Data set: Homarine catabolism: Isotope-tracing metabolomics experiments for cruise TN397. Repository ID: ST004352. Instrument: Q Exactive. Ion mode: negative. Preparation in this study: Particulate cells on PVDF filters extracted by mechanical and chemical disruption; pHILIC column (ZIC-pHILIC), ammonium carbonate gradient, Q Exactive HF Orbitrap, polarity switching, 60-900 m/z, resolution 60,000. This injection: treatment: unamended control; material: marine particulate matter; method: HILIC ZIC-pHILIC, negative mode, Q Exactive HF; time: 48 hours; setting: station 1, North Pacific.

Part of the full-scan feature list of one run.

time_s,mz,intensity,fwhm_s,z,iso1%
266,82.048,5.7e4,11,-,-
266,210.949,5.1e4,8,-,-
266,136.947,4.8e4,10,-,-
267,83.043,7.8e4,17,-,-
267,226.926,6.2e4,14,-,-
268,211.073,8.5e4,20,-,-
268,116.034,5.3e4,12,-,-
269,249.098,6.9e4,50,-,-
269,229.084,6.5e4,13,-,-
269,158.035,4.7e4,8,-,-
273,473.283,4.2e4,7,-,-
274,150.030,8.9e4,110,-,-
274,178.061,8.4e4,17,-,-
274,193.073,8.2e4,10,-,-
274,110.071,7.2e4,22,-,-
274,151.050,6.1e4,13,-,-
274,152.082,5.5e4,16,-,-
274,192.089,4.6e4,8,-,-
275,93.020,6.7e4,16,-,-
276,114.935,5.1e5,11,-,-
276,123.901,8.2e4,23,-,-
277,61.998,1.3e5,109,-,-
277,131.043,5.8e4,14,-,-
277,108.044,5.7e4,26,-,-
277,228.070,5.0e4,22,-,-
277,172.051,4.8e4,12,-,-
277,164.065,4.5e4,12,-,-
278,92.026,6.5e4,8,-,-
278,171.138,5.8e4,12,-,-
279,114.935,5.0e5,25,-,-
279,158.054,7.2e4,19,-,-
279,160.070,5.7e4,12,-,-
279,119.043,5.1e4,9,-,-
279,135.038,4.1e4,13,-,-
280,235.953,6.3e4,22,-,-
280,124.059,5.9e4,11,-,-
280,134.046,8.0e4,8,-,-
280,336.328,7.8e4,23,-,-
281,61.036,1.3e5,8,-,-
281,239.140,8.7e4,40,-,-
281,61.005,6.7e4,13,-,-
281,136.947,4.6e4,6,-,-
281,112.014,4.6e4,6,-,-
282,141.066,4.2e4,5,-,-
283,210.078,1.2e5,13,-,-
283,123.030,6.3e4,7,-,-
283,147.056,6.0e4,20,-,-
283,238.127,5.4e4,26,-,-
283,103.029,4.6e4,14,-,-
286,134.046,1.3e5,5,-,-
286,218.104,4.6e4,9,-,-
287,83.043,4.8e4,5,-,-
288,107.060,6.7e4,28,-,-
288,92.013,5.9e4,15,-,-
289,227.105,7.8e4,38,-,-
289,61.010,6.0e4,10,-,-
290,164.071,1.9e5,21,-,-
290,84.027,1.4e5,27,-,-
290,112.050,1.4e5,22,-,-
290,139.062,7.4e4,9,-,-
290,108.032,5.8e4,21,-,-
290,176.057,8.2e4,55,-,-
290,66.017,6.2e4,35,-,-
290,149.071,5.9e4,7,-,-
290,91.039,5.7e4,11,-,-
290,473.283,5.4e4,6,-,-
290,77.968,5.3e4,12,-,-
291,216.089,1.4e5,14,-,-
291,154.947,5.7e4,15,-,-
291,78.966,5.0e4,7,-,-
291,249.045,4.2e4,8,-,-
292,172.062,4.1e5,88,-,-
292,93.033,2.9e5,125,-,-
292,162.078,2.8e5,98,-,-
292,107.037,2.4e5,106,-,-
292,165.077,2.4e5,48,-,-
292,158.046,2.2e5,16,-,-
292,200.094,2.0e5,88,-,-
292,173.046,1.8e5,13,-,-
292,117.020,1.6e5,13,-,-
292,151.062,1.5e5,25,-,-
292,105.982,1.4e5,7,-,-
292,187.073,1.4e5,9,-,-
292,204.089,1.3e5,16,-,-
292,239.106,1.2e5,10,-,-
292,110.024,1.2e5,9,-,-
292,147.030,1.2e5,11,-,-
292,228.089,1.1e5,9,-,-
292,230.105,1.0e5,19,-,-
292,164.057,1.0e5,11,-,-
292,196.062,9.9e4,27,-,-
292,248.766,9.9e4,43,-,-
292,179.057,9.8e4,61,-,-
292,205.073,9.7e4,15,-,-
292,143.035,9.6e4,26,-,-
292,119.048,9.2e4,22,-,-
292,93.020,8.7e4,13,-,-
292,237.089,7.5e4,7,-,-
292,189.089,7.4e4,18,-,-
292,116.034,7.3e4,15,-,-
292,170.047,7.1e4,6,-,-
292,249.178,6.6e4,17,-,-
292,165.041,6.5e4,10,-,-
292,106.097,6.5e4,9,-,-
292,151.050,6.0e4,13,-,-
292,160.087,5.5e4,7,-,-
292,106.060,5.2e4,10,-,-
292,242.105,4.3e4,11,-,-
293,222.970,5.4e4,9,-,-
294,61.002,4.3e5,5,-,-
294,239.113,4.2e4,15,-,-
295,172.121,5.6e4,21,-,-
296,137.940,4.5e5,243,-,-
296,284.268,1.6e5,32,-,-
296,213.073,9.1e4,10,-,-
297,109.941,9.0e4,58,-,-
297,171.138,8.1e4,22,-,-
297,193.073,7.6e4,22,-,-
297,221.154,6.1e4,46,-,-
297,226.925,5.5e4,8,-,-
297,117.055,4.9e4,7,-,-
297,129.030,4.3e4,7,-,-
298,96.019,8.2e4,54,-,-
299,164.065,7.4e4,16,-,-
299,112.014,6.4e4,24,-,-
299,180.077,5.7e4,4,-,-
300,107.024,4.5e5,109,-,-
300,149.046,3.4e5,109,-,-
300,121.040,3.2e5,138,-,-
300,154.061,8.8e4,31,-,-
300,137.071,8.8e4,22,-,-
300,293.176,7.8e4,124,-,-
300,76.003,1.8e5,5,-,-
300,135.030,1.5e5,84,-,-
301,135.038,4.6e4,5,-,-
303,134.046,4.0e5,15,-,-
303,176.046,6.0e4,10,-,-
303,116.034,4.8e4,9,-,-
304,201.078,1.2e5,69,-,-
304,106.097,6.0e4,14,-,-
304,126.066,4.9e4,6,-,-
305,79.956,8.5e4,52,-,-
305,128.034,6.0e4,57,-,-
305,85.003,5.8e4,8,-,-
305,80.011,4.2e4,5,-,-
306,129.055,4.8e4,7,-,-
307,119.060,2.5e5,87,-,-
307,92.032,2.2e5,26,-,-
307,211.073,9.1e4,23,-,-
307,241.084,8.9e4,7,-,-
307,178.073,8.6e4,20,-,-
307,92.026,7.5e4,10,-,-
307,141.001,6.8e4,64,-,-
307,126.030,6.3e4,67,-,-
307,122.054,6.2e4,17,-,-
308,213.074,7.8e4,6,-,-
308,152.082,7.4e4,58,-,-
308,119.048,7.4e4,50,-,-
308,179.093,4.6e4,11,-,-
309,336.327,7.6e4,28,-,-
309,78.918,5.9e4,34,-,-
309,149.035,5.5e4,7,-,-
310,170.046,7.5e4,16,-,-
310,148.070,6.6e4,39,-,-
310,149.054,6.2e4,33,-,-
311,235.121,1.1e5,276,-,-
311,93.020,6.3e4,10,-,-
312,91.039,6.0e4,26,-,-
313,226.923,4.9e4,18,-,-
313,92.013,4.5e4,13,-,-
314,96.056,5.4e5,150,-,-
314,76.987,5.3e5,5,-,-
314,108.056,4.8e5,63,-,-
314,134.071,3.8e5,78,-,-
314,162.066,3.7e5,159,-,-
314,144.056,3.5e5,47,-,-
314,146.071,3.3e5,75,-,-
314,123.067,2.6e5,34,-,-
314,104.024,2.5e5,6,-,-
314,198.078,2.3e5,105,-,-
314,148.062,2.1e5,15,-,-
314,202.073,1.9e5,26,-,-
314,146.035,1.9e5,23,-,-
314,161.046,1.9e5,41,-,-
314,187.062,1.8e5,64,-,-
314,152.046,1.7e5,15,-,-
314,149.082,1.5e5,12,-,-
314,95.060,1.5e5,97,-,-
314,79.029,1.4e5,7,-,-
314,117.019,1.4e5,6,-,-
314,142.040,1.3e5,52,-,-
314,156.056,1.3e5,42,-,-
314,137.071,9.2e4,26,-,-
314,115.050,8.9e4,59,-,-
314,151.050,8.0e4,52,-,-
314,99.055,7.8e4,46,-,-
314,158.035,7.4e4,5,-,-
314,108.032,7.3e4,35,-,-
314,178.062,7.3e4,69,-,-
314,180.077,6.4e4,7,-,-
